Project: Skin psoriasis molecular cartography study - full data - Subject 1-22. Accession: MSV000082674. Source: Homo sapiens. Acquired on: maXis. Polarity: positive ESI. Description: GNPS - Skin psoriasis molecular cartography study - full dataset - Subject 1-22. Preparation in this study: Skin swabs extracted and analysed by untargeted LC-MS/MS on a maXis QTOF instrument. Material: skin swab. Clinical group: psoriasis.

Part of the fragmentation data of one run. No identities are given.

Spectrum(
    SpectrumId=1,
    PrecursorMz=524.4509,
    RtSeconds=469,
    mz=[524.4565, 522.3741, 521.3693, 508.4318, 507.4278, 483.3459, 449.3378, 314.3552, 311.2779, 283.1737, 279.1575, 265.1729, 225.2545, 189.1723, 143.1066, 133.0868, 109.1050, 89.0506],
    height=[69.82, 13.85, 11.77, 27.71, 100.00, 9.68, 15.75, 13.66, 10.63, 26.56, 13.28, 11.57, 10.25, 14.04, 11.38, 30.74, 15.75, 9.87]
)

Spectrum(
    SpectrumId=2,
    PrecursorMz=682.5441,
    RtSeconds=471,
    mz=[682.5425, 679.4528, 665.5319, 507.3642, 439.2276, 411.2454, 409.3482, 384.3597, 349.1710, 311.2969, 281.1545, 253.2077, 201.1618, 178.1167, 177.1105, 133.0859, 123.1158, 100.0460],
    height=[100.00, 29.17, 17.41, 12.94, 13.42, 12.47, 13.42, 19.06, 14.82, 13.17, 18.12, 19.76, 14.12, 18.82, 31.30, 36.69, 12.47, 15.76]
)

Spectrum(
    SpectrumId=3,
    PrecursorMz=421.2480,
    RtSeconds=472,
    mz=[421.2469, 419.3739, 395.2299, 336.1890, 317.1151, 309.1246, 295.1219, 233.0188, 221.1844, 215.0006, 205.0815, 203.1720, 199.1517, 197.9971, 196.9958, 195.1246, 193.1888, 133.0841],
    height=[100.00, 14.89, 4.81, 3.74, 4.89, 39.79, 3.97, 3.44, 4.58, 7.87, 5.12, 3.21, 6.95, 3.97, 20.47, 10.47, 3.06, 5.12]
)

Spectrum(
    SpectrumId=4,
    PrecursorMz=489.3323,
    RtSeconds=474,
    mz=[489.3331, 470.4010, 469.3854, 444.3850, 383.3112, 378.2043, 377.2011, 289.1667, 271.1589, 266.0849, 265.0806, 239.1522, 231.1640, 185.1143, 171.1403, 133.0849, 120.9631],
    height=[100.00, 1.45, 2.26, 1.42, 1.45, 3.66, 17.94, 1.35, 1.59, 10.97, 67.09, 1.45, 1.74, 7.51, 2.60, 2.04, 1.40]
)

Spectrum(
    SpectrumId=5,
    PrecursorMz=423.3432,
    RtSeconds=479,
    mz=[423.3428, 273.1853, 264.1792, 259.0280, 253.1298, 251.0497, 220.2111, 167.0359, 163.1432],
    height=[100.00, 7.64, 6.28, 6.28, 5.43, 9.00, 9.17, 9.34, 9.00]
)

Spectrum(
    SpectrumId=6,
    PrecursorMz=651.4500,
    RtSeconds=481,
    mz=[651.4405, 649.4153, 648.4364, 491.4230, 421.2354, 377.2156, 371.2242, 333.1880, 311.3083, 283.1695, 265.1696, 261.1368, 178.1021, 177.1114, 155.0981, 133.0867, 117.0960, 89.0624],
    height=[100.00, 14.22, 8.06, 5.84, 9.40, 6.24, 8.77, 6.79, 6.95, 7.11, 6.56, 5.76, 6.24, 15.09, 6.08, 32.15, 6.79, 9.64]
)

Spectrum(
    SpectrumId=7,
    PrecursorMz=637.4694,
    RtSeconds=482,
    mz=[637.4698, 635.4310, 631.9321, 631.4367, 629.4495, 628.9543, 613.3473, 421.2403, 385.3648, 377.2224, 341.3423, 333.1922, 221.1372, 178.1121, 177.1121, 166.0880, 133.0860, 89.0590],
    height=[70.70, 21.30, 32.20, 65.77, 27.64, 23.54, 28.98, 29.17, 27.93, 46.61, 24.51, 34.91, 36.77, 21.20, 94.14, 21.89, 100.00, 40.38]
)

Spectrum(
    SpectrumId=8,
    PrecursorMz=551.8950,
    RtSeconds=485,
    mz=[551.8969, 543.8754, 543.3803, 525.2818, 501.3392, 481.2555, 421.2438, 402.8022, 341.3361, 265.1586, 254.1413, 241.1354, 221.1365, 178.1141, 177.1115, 133.0862, 131.0706, 89.0610],
    height=[36.25, 17.76, 43.09, 11.99, 11.81, 11.45, 22.45, 11.18, 22.55, 12.35, 21.28, 12.72, 11.45, 13.34, 73.39, 100.00, 17.86, 24.26]
)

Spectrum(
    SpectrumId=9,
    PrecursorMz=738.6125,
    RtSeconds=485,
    mz=[738.6089, 735.4811, 725.5612, 721.5739, 506.4214, 487.3647, 436.3393, 361.3044, 295.1134, 290.2416, 289.2381, 217.1182, 215.1639, 211.0438, 203.1219, 197.0747, 173.0975, 145.1233],
    height=[31.84, 17.60, 20.39, 28.22, 21.79, 18.15, 15.09, 25.98, 15.37, 23.46, 42.19, 17.60, 14.81, 15.37, 19.27, 22.07, 26.81, 100.00]
)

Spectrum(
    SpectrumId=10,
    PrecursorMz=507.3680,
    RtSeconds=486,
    mz=[507.3675, 505.4746, 505.3315, 505.2646, 451.2550, 415.2567, 385.3658, 363.1831, 329.1826, 321.2301, 248.0483, 234.1282, 221.0198, 207.0999, 205.1528, 195.0987, 177.1079, 133.0854],
    height=[100.00, 10.60, 9.15, 7.90, 7.07, 5.40, 7.28, 8.73, 3.74, 7.90, 8.94, 15.17, 10.19, 7.28, 7.69, 14.97, 21.00, 34.11]
)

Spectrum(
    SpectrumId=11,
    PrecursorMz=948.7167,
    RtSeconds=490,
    mz=[948.7150, 932.7029, 757.5074, 633.4346, 573.3420, 341.3359, 340.2032, 305.0706, 291.1620, 286.1214, 256.0429, 255.2266, 221.1357, 177.1126, 169.1914, 141.1605, 133.0850, 89.0602],
    height=[100.00, 7.91, 6.01, 6.11, 5.71, 7.71, 5.40, 5.40, 5.11, 5.40, 5.21, 6.81, 7.91, 29.54, 5.61, 5.80, 17.42, 5.61]
)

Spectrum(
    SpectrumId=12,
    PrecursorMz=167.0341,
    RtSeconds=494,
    mz=[167.0346, 149.0209, 124.0872],
    height=[35.17, 48.36, 100.00]
)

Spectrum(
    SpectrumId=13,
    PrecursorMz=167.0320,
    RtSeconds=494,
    mz=[149.0232, 125.0680, 124.0844],
    height=[19.44, 15.97, 100.00]
)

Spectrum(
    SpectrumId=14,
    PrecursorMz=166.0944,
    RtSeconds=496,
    mz=[166.0979, 150.0663, 142.9643, 125.0739, 124.0853],
    height=[100.00, 7.34, 6.71, 7.34, 66.26]
)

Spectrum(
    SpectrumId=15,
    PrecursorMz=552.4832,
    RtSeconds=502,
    mz=[552.4778, 550.6316, 536.4584, 535.4528, 447.3961, 341.2079, 336.1750, 311.1435, 305.2921, 283.1738, 275.1593, 195.1170, 178.1266, 177.1109, 133.0829, 113.0605, 107.0650, 101.0733],
    height=[65.28, 18.16, 34.94, 100.00, 8.28, 14.03, 12.41, 10.80, 16.55, 31.27, 7.82, 9.66, 13.79, 43.68, 18.40, 18.16, 11.27, 14.26]
)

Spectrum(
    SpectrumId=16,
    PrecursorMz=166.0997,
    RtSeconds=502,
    mz=[166.0984, 151.0898, 150.0646, 148.0857, 125.0685, 124.0840],
    height=[100.00, 5.91, 5.51, 18.01, 5.78, 23.39]
)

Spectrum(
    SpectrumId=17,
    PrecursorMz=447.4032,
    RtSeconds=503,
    mz=[447.3985, 445.2216, 403.3780, 385.3698, 359.3528, 341.3436, 272.1329, 257.2134, 229.1771, 195.1213, 181.0944, 177.1134, 168.0338, 151.0967, 151.0802, 133.0843, 127.1472, 89.0624],
    height=[74.51, 13.28, 12.46, 12.46, 12.19, 21.14, 11.93, 16.80, 16.26, 100.00, 14.09, 15.44, 13.82, 18.43, 15.99, 29.54, 12.46, 23.85]
)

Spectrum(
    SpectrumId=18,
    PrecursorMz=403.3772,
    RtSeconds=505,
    mz=[403.3739, 401.3429, 401.1893, 387.2817, 367.2042, 363.2700, 309.8825, 305.8173, 271.1339, 265.0817, 260.0001, 253.2894, 197.2249, 178.0755, 175.1470, 151.0954, 149.0215, 133.0836],
    height=[100.00, 19.90, 26.00, 8.49, 14.32, 13.26, 5.04, 7.16, 12.73, 12.47, 5.04, 20.42, 9.02, 9.81, 11.67, 64.70, 14.59, 19.10]
)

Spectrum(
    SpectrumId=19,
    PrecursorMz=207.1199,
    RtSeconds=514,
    mz=[207.1234, 167.0961, 166.0903, 165.1134, 162.0728, 148.0840, 124.0866, 83.0809],
    height=[100.00, 8.51, 13.07, 76.86, 15.05, 8.72, 9.31, 12.87]
)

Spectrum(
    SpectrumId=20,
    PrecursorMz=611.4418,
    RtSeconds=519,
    mz=[609.4413, 609.3937, 608.5325, 597.4888, 441.2969, 389.2539, 309.1361, 303.0939, 297.1975, 267.0013, 247.1709, 215.1020, 208.1407, 203.1440, 197.0767, 175.1328, 167.0948, 164.9214],
    height=[48.56, 57.13, 59.05, 50.45, 100.00, 50.45, 59.05, 46.64, 47.60, 65.73, 47.60, 47.60, 79.03, 51.41, 53.33, 45.72, 59.05, 63.81]
)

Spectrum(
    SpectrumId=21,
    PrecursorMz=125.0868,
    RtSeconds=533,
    mz=[125.0838, 125.0427, 124.0873, 124.0337, 123.9704],
    height=[22.23, 1.53, 100.00, 1.06, 0.82]
)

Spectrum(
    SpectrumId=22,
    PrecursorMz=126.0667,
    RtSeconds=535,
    mz=[126.0674, 126.0268, 125.0875],
    height=[78.56, 10.56, 100.00]
)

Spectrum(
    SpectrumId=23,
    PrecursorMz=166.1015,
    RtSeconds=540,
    mz=[148.0854, 124.0857, 122.0732, 107.0480],
    height=[6.58, 100.00, 8.07, 19.53]
)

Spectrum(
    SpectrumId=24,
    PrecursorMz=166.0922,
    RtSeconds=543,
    mz=[151.0152, 149.0691, 125.0885, 125.0709, 124.0878],
    height=[8.47, 15.86, 11.35, 18.56, 100.00]
)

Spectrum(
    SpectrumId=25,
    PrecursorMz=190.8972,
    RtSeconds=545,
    mz=[191.1279, 191.0957, 190.0969, 190.0176],
    height=[44.34, 29.57, 100.00, 18.70]
)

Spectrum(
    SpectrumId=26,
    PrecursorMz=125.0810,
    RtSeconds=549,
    mz=[125.1092, 125.0859, 125.0350, 124.0864, 124.0360, 123.9610],
    height=[1.75, 16.14, 0.61, 100.00, 1.54, 0.79]
)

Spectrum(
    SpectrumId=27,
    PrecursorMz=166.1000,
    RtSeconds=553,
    mz=[166.0980, 149.0680, 148.0821, 131.0470, 129.0310, 125.0754, 124.0863, 123.0923, 83.0593],
    height=[100.00, 2.94, 0.53, 2.67, 3.07, 3.52, 22.09, 1.96, 2.32]
)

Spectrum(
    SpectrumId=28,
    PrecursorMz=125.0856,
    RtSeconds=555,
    mz=[125.0858, 98.0967],
    height=[100.00, 2.59]
)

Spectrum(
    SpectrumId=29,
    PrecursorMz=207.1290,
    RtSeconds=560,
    mz=[166.0995, 165.1096, 148.0813, 140.0595, 136.0750, 124.0969],
    height=[58.96, 100.00, 36.60, 23.99, 13.42, 21.14]
)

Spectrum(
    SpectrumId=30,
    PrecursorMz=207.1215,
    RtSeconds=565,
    mz=[207.1236, 189.1380, 166.0994, 165.1139, 164.1336, 148.0851, 147.0492, 125.0703],
    height=[100.00, 6.99, 18.38, 43.90, 6.31, 5.08, 8.23, 5.90]
)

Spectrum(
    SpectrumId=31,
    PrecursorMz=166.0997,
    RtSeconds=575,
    mz=[166.0977, 149.0900, 149.0226, 126.0720, 125.1151, 125.0775, 124.0856, 123.0852, 122.0724, 107.0533, 84.0435, 82.0273],
    height=[100.00, 2.84, 2.98, 2.09, 0.63, 2.87, 17.68, 1.49, 3.10, 1.94, 2.05, 1.98]
)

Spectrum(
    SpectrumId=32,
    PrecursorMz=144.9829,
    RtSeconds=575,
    mz=[144.9810, 131.9630, 129.0244, 123.1339, 122.0992, 121.9658, 117.9817, 104.0460, 85.0431],
    height=[100.00, 16.42, 7.73, 3.45, 2.21, 89.11, 8.55, 13.66, 17.65]
)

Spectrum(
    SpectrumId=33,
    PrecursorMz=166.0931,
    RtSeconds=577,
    mz=[148.0856, 126.0865, 125.0676, 124.0865, 123.0936, 107.0577, 85.0421, 83.0583],
    height=[16.52, 11.02, 11.88, 100.00, 15.65, 14.49, 23.49, 14.78]
)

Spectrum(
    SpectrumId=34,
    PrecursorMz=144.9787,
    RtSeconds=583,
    mz=[144.9801, 131.9602, 127.9739, 123.9629, 121.9667, 104.0470, 103.9583, 99.0560],
    height=[43.63, 12.22, 10.64, 12.39, 100.00, 7.51, 12.04, 13.44]
)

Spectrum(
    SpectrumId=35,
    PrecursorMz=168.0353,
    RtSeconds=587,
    mz=[168.0342, 152.0041, 151.0134, 127.0767, 125.0808],
    height=[100.00, 12.33, 45.56, 13.70, 17.81]
)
